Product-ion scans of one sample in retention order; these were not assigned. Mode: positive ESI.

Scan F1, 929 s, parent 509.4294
123.0344 = 41 / 154.0678 = 202 / 356.2712 = 1000 / 478.3959 = 307

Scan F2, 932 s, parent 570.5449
121.0199 = 46 / 123.0249 = 68 / 134.9943 = 84 / 137.0256 = 51 / 149.0437 = 65 / 158.1765 = 49 / 225.1246 = 453 / 254.2519 = 196 / 271.3063 = 68 / 272.2531 = 1000 /
328.2765 = 118 / 496.4823 = 126 / 514.3530 = 78

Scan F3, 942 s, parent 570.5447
121.0294 = 50 / 123.0430 = 58 / 135.0233 = 82 / 137.0577 = 51 / 149.0711 = 74 / 151.0977 = 53 / 158.1277 = 42 / 225.1324 = 422 / 254.2522 = 211 / 271.2717 = 59 /
272.2661 = 1000 / 328.2987 = 127 / 496.4701 = 112

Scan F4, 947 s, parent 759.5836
184.0382 = 656 / 282.0607 = 120 / 405.6791 = 132 / 489.3894 = 174 / 492.6007 = 136 / 500.2079 = 273 / 502.1678 = 111 / 548.1849 = 148 / 570.5582 = 101 / 618.4434 = 150 /
635.3453 = 219 / 640.4995 = 206 / 668.3025 = 244 / 683.4996 = 192 / 698.6943 = 299 / 699.6264 = 431 / 700.5969 = 621 / 701.4377 = 1000 / 724.4512 = 115 / 730.1309 = 94 /
741.3992 = 280 / 742.1282 = 93

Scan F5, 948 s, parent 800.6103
146.9814 = 311 / 184.0729 = 757 / 185.0762 = 69 / 570.5592 = 62 / 595.4698 = 157 / 617.4514 = 1000 / 712.4853 = 169 / 713.4884 = 187 / 741.4468 = 163

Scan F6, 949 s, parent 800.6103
184.0314 = 61 / 231.0258 = 44 / 511.0175 = 41 / 570.6032 = 71 / 617.4573 = 119 / 712.4510 = 91 / 713.4416 = 136 / 741.4173 = 1000

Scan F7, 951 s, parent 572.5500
120.9637 = 54 / 123.0010 = 84 / 135.0570 = 139 / 135.9916 = 64 / 137.0212 = 77 / 149.0362 = 75 / 150.0924 = 64 / 153.0916 = 49 / 158.1466 = 50 / 207.2447 = 45 /
225.1566 = 454 / 226.1691 = 369 / 227.1846 = 56 / 254.2312 = 195 / 255.2458 = 199 / 272.2479 = 963 / 273.2581 = 1000 / 274.2365 = 118 / 328.1973 = 123 / 329.2843 = 163 /
497.4727 = 177 / 515.5917 = 45

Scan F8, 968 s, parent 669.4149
543.6341 = 42 / 545.5911 = 107 / 578.5574 = 69 / 589.4919 = 76 / 610.2937 = 48 / 611.4019 = 1000 / 640.0043 = 46 / 669.4244 = 780

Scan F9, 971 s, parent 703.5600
183.9644 = 1000 / 184.9601 = 261 / 185.9616 = 138 / 685.4241 = 111

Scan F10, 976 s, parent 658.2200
163.0603 = 70 / 237.0791 = 1000 / 238.0797 = 300 / 239.0756 = 418 / 311.0973 = 53 / 313.0954 = 42

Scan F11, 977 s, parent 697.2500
262.2464 = 46 / 514.3134 = 124 / 516.3998 = 486 / 517.4737 = 430 / 518.4663 = 65 / 519.5189 = 101 / 534.4382 = 94 / 535.3542 = 185 / 599.5668 = 68 / 638.3054 = 1000 /
654.2660 = 47 / 669.6144 = 42 / 678.8703 = 147 / 680.2243 = 73

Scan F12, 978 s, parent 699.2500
182.1481 = 91 / 184.0859 = 473 / 296.0948 = 249 / 369.3075 = 118 / 489.3246 = 188 / 517.6192 = 99 / 546.5962 = 119 / 561.4988 = 125 / 573.4902 = 91 / 575.4709 = 137 /
608.0780 = 86 / 611.3099 = 102 / 612.4803 = 118 / 618.4197 = 169 / 638.1065 = 208 / 639.5144 = 1000 / 640.4472 = 775 / 646.6901 = 104 / 675.3568 = 77 / 677.9964 = 267 /
681.3704 = 253 / 682.5074 = 96

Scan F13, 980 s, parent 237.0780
104.0364 = 1000 / 122.1196 = 96 / 123.0128 = 71 / 159.0934 = 101 / 163.1772 = 44 / 180.1964 = 130 / 181.1107 = 55 / 195.0478 = 45 / 196.1316 = 67 / 201.1361 = 54 /
219.0848 = 99 / 223.1195 = 110

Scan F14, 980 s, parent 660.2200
163.0600 = 78 / 237.0790 = 903 / 238.0794 = 525 / 239.0754 = 1000 / 240.0761 = 198 / 241.0715 = 117 / 313.0950 = 68

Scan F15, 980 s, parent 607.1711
147.0653 = 67 / 149.0445 = 148 / 163.0602 = 1000 / 181.0707 = 119 / 207.0320 = 104 / 221.0841 = 113 / 225.0425 = 136 / 237.0790 = 529 / 281.0506 = 350 / 299.0610 = 133 /
311.0973 = 231 / 341.0174 = 77 / 385.1157 = 44

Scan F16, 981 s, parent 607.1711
132.9756 = 71 / 148.9181 = 52 / 162.9366 = 928 / 206.9506 = 48 / 237.0005 = 1000 / 281.0114 = 57 / 311.0255 = 715 / 385.0211 = 685

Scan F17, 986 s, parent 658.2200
163.0603 = 57 / 237.0790 = 1000 / 238.0793 = 303 / 239.0756 = 417 / 311.0973 = 48

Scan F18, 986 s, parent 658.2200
237.0418 = 148 / 238.0655 = 50 / 239.0347 = 60 / 608.3671 = 118 / 609.1029 = 1000

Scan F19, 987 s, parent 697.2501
184.0191 = 79 / 311.2523 = 62 / 514.4542 = 94 / 516.5473 = 82 / 517.5032 = 84 / 534.4790 = 87 / 572.5764 = 69 / 611.4797 = 46 / 612.4011 = 55 / 615.2881 = 43 /
636.6409 = 42 / 637.4744 = 105 / 638.4501 = 1000 / 639.5820 = 81 / 678.3936 = 58 / 679.4783 = 281 / 680.3547 = 53

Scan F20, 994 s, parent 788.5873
184.0209 = 146 / 502.2751 = 42 / 577.5742 = 48 / 730.4583 = 1000

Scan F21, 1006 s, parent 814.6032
115.0129 = 47 / 146.9823 = 116 / 162.1967 = 60 / 184.0728 = 1000 / 184.8598 = 54 / 293.2700 = 46 / 355.9888 = 45 / 411.3621 = 44 / 464.2872 = 51 / 628.5115 = 54 /
631.4691 = 204 / 632.5499 = 48 / 666.8224 = 47 / 719.1261 = 46 / 765.3195 = 51 / 799.5633 = 45

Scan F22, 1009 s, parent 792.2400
184.0382 = 1000 / 281.0424 = 100 / 283.0403 = 55 / 355.0741 = 57 / 357.0847 = 49 / 371.1120 = 53 / 373.0806 = 60 / 429.0820 = 93 / 430.0897 = 68 / 431.0726 = 115 /
445.0909 = 44 / 447.0901 = 72 / 503.0726 = 118 / 504.0747 = 108 / 505.0836 = 309 / 521.1832 = 49 / 743.0072 = 447 / 757.1212 = 153

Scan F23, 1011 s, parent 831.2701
184.0801 = 1000 / 185.0678 = 161 / 250.2244 = 112 / 477.4152 = 73 / 489.3479 = 77 / 506.4957 = 62 / 507.5884 = 55 / 772.5458 = 205 / 773.5308 = 110 / 794.4724 = 41

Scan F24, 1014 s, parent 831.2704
184.0672 = 1000 / 185.1265 = 50 / 250.3168 = 151 / 488.5262 = 148 / 489.5190 = 50 / 506.5596 = 149 / 507.5004 = 47 / 647.5050 = 98 / 648.6550 = 59 / 770.3526 = 60 /
771.4894 = 627 / 772.5592 = 191

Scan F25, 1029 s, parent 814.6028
184.0728 = 1000 / 502.3254 = 55

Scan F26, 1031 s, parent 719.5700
183.9498 = 1000 / 595.3661 = 118 / 701.4596 = 127

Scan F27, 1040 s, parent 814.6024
108.0691 = 44 / 113.1410 = 42 / 164.8841 = 45 / 184.0727 = 1000 / 213.8889 = 46 / 230.7979 = 40 / 454.7178 = 45 / 493.2537 = 53 / 502.3271 = 475 / 503.3336 = 219 /
504.3375 = 49 / 532.2708 = 44 / 534.5171 = 44 / 631.4446 = 57 / 635.7404 = 55 / 694.9897 = 57 / 726.9929 = 54 / 759.8829 = 44 / 796.5716 = 77 / 814.5945 = 363

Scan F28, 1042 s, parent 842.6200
464.3197 = 55 / 502.1987 = 168 / 600.3396 = 110 / 603.5714 = 57 / 771.4011 = 50 / 782.8307 = 92 / 783.5942 = 123 / 784.5672 = 202 / 804.4603 = 1000 / 805.4506 = 234 /
806.3741 = 93 / 828.3809 = 50

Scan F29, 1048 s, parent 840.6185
183.9902 = 206 / 500.4070 = 47 / 502.2745 = 149 / 570.2494 = 50 / 583.3241 = 84 / 584.4063 = 49 / 655.6629 = 95 / 657.4642 = 123 / 778.5495 = 40 / 780.6836 = 395 /
781.5726 = 728 / 782.5469 = 1000 / 804.4559 = 82 / 808.5180 = 93 / 823.4467 = 66

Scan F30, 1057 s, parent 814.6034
184.0730 = 1000

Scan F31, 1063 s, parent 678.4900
109.1008 = 40 / 184.0729 = 78 / 209.1896 = 42 / 535.4719 = 109 / 536.4740 = 134 / 537.4776 = 1000

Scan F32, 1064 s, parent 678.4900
535.4372 = 123 / 536.5975 = 199 / 537.4106 = 1000

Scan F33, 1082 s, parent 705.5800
184.0729 = 1000 / 185.0764 = 273 / 186.0772 = 112

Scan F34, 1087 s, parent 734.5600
183.9902 = 1000 / 184.9823 = 291 / 185.9697 = 109

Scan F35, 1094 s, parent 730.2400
184.0128 = 355 / 237.0432 = 191 / 681.0493 = 1000

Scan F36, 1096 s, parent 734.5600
184.0419 = 1000 / 185.0252 = 276 / 186.0644 = 120 / 685.0818 = 349

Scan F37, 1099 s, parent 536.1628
147.0653 = 226 / 149.0445 = 335 / 221.0839 = 129 / 223.0634 = 92 / 281.0506 = 1000 / 299.0609 = 427 / 326.9649 = 145 / 341.0172 = 156 / 344.9755 = 102 / 359.0278 = 70 /
415.0358 = 447

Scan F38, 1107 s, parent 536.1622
147.0654 = 227 / 149.0446 = 350 / 221.0840 = 131 / 223.0633 = 93 / 281.0507 = 1000 / 299.0610 = 414 / 326.9650 = 176 / 341.0173 = 145 / 344.9756 = 116 / 359.0281 = 71 /
415.0359 = 374

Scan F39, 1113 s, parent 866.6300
355.1268 = 140 / 356.1272 = 81 / 357.1116 = 121 / 445.1922 = 42 / 503.1034 = 64 / 504.1786 = 52 / 579.1147 = 42 / 808.5488 = 1000 / 817.1028 = 256 / 831.2874 = 59

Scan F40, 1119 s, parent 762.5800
184.0729 = 1000 / 185.0765 = 449 / 186.0773 = 455 / 187.0809 = 115

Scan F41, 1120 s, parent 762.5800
183.9994 = 1000 / 185.0305 = 462 / 186.0149 = 411 / 187.0214 = 128

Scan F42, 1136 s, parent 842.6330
146.9814 = 140 / 171.8255 = 48 / 184.0728 = 1000 / 202.8085 = 43 / 219.8324 = 49 / 221.9489 = 40 / 228.0070 = 45 / 407.8409 = 42 / 446.4171 = 42 / 527.0908 = 55 /
637.5226 = 108 / 647.3783 = 48 / 655.5089 = 47 / 659.4984 = 557 / 674.0456 = 43 / 750.2622 = 44 / 783.4683 = 54

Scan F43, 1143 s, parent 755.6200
184.0729 = 1000 / 185.0764 = 241 / 186.0772 = 100 / 755.6190 = 53

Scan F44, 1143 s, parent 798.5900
183.9860 = 666 / 184.9771 = 121 / 544.3177 = 1000 / 766.4969 = 353

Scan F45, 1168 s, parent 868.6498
528.5108 = 52 / 808.5749 = 220 / 809.4904 = 148 / 810.6237 = 1000

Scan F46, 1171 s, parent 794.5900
184.0052 = 1000 / 184.9878 = 188 / 527.2919 = 62 / 611.4744 = 47 / 735.4405 = 196

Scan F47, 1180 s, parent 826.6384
184.0492 = 256 / 184.9925 = 40 / 217.2539 = 47 / 462.3217 = 102 / 464.3958 = 59 / 531.2952 = 66 / 561.8060 = 48 / 586.3270 = 52 / 625.4819 = 66 / 627.6802 = 47 /
662.3959 = 71 / 685.6505 = 52 / 766.3581 = 186 / 767.6726 = 414 / 768.5844 = 1000 / 784.8442 = 71 / 794.7864 = 42 / 826.6285 = 422

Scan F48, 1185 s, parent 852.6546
464.4052 = 49 / 478.4575 = 41 / 490.3933 = 88 / 669.5720 = 44 / 792.4798 = 59 / 793.4944 = 641 / 794.4594 = 1000 / 802.3461 = 53 / 816.4777 = 41 / 832.4478 = 63 /
834.5257 = 85 / 835.5477 = 97

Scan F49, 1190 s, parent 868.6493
809.4742 = 52 / 810.5312 = 1000

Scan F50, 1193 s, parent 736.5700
184.0728 = 1000 / 185.0764 = 252 / 186.0771 = 106

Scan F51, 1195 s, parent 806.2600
184.0729 = 66 / 237.0789 = 1000 / 238.0792 = 275 / 239.0753 = 270 / 311.0972 = 62

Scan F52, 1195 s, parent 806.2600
237.0803 = 175 / 238.0975 = 62 / 239.0887 = 58 / 747.4911 = 41 / 756.5505 = 220 / 757.2153 = 1000

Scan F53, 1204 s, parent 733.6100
184.0728 = 1000 / 185.0765 = 271 / 186.0772 = 109

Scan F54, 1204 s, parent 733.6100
184.0307 = 1000 / 185.0684 = 281 / 186.1182 = 105 / 715.5793 = 127

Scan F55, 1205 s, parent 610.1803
147.0653 = 72 / 149.0446 = 126 / 221.0839 = 334 / 239.0946 = 63 / 266.9985 = 150 / 281.0506 = 230 / 285.0091 = 150 / 299.0609 = 96 / 355.0690 = 1000 / 400.9836 = 163 /
415.0357 = 108

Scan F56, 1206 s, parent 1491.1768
731.5421 = 552 / 760.5198 = 781 / 774.5486 = 85 / 943.5793 = 1000

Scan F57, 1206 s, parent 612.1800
147.0655 = 106 / 149.0445 = 185 / 221.0839 = 375 / 222.0845 = 111 / 223.0803 = 151 / 239.0948 = 85 / 266.9984 = 154 / 268.9952 = 95 / 281.0503 = 227 / 282.0512 = 96 /
283.0479 = 138 / 285.0093 = 137 / 286.0095 = 59 / 287.0063 = 102 / 299.0613 = 102 / 301.0582 = 67 / 355.0691 = 600 / 356.0700 = 402 / 357.0670 = 1000 / 400.9820 = 70 /
402.9818 = 209 / 417.0332 = 136

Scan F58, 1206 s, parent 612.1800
221.0734 = 45 / 355.0678 = 546 / 356.1013 = 382 / 357.0750 = 1000 / 373.1337 = 46 / 579.0818 = 71 / 595.1270 = 42

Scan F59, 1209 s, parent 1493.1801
731.5760 = 333 / 732.5294 = 537 / 733.5165 = 317 / 760.4874 = 475 / 761.4974 = 809 / 762.4841 = 468 / 774.6814 = 62 / 775.5509 = 78 / 943.5911 = 447 / 944.5857 = 1000 /
945.5295 = 696

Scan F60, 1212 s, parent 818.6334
183.9740 = 168 / 759.6901 = 112 / 760.5237 = 1000

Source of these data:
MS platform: LTQ Velos ETD
This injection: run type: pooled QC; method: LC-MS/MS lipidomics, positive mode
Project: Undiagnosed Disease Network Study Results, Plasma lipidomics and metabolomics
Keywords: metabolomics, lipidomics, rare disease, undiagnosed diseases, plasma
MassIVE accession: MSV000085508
